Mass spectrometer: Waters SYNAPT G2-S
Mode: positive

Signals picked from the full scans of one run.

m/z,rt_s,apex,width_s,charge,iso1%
255.156,622,5.5e2,5,-,-
267.155,624,5.5e2,12,-,-
376.265,626,2.0e4,9,-,-
350.991,626,3.9e3,9,-,-
174.988,626,3.8e3,9,-,-
348.994,626,3.8e3,9,-,-
250.999,626,3.6e3,9,-,-
460.206,626,3.0e3,7,1,22
98.977,626,3.0e3,9,-,-
785.312,626,2.1e3,10,-,-
476.179,626,1.9e3,9,1,26
252.996,626,1.8e3,9,-,-
329.008,626,1.6e3,7,-,-
327.010,626,1.5e3,9,-,-
769.335,626,1.4e3,9,1,14
176.985,626,1.2e3,9,-,-
269.174,626,8.7e2,12,-,-
249.184,626,7.0e2,14,-,-
413.273,626,5.9e2,12,-,-
103.949,628,7.2e2,20,-,-
397.173,628,6.6e2,9,-,-
350.259,631,2.2e3,30,-,-
351.261,631,9.0e2,18,-,-
243.883,631,7.2e2,37,-,-
87.998,631,6.0e2,10,-,-
370.300,633,6.3e3,5,1,26
272.295,636,1.1e3,11,-,-
304.301,638,6.6e2,11,-,-
373.321,640,1.4e6,10,1,23
372.397,640,3.5e5,10,-,-
372.365,640,1.4e5,10,1,1
313.239,640,8.5e4,10,1,18
373.089,640,5.4e4,13,-,-
372.925,640,2.4e4,10,-,-
85.021,640,2.1e4,10,-,-
394.299,640,1.5e4,11,1,21
372.624,640,1.3e4,10,3,36
335.222,640,1.2e4,10,1,20
211.202,640,6.2e3,10,-,-
373.886,640,4.0e3,8,-,-
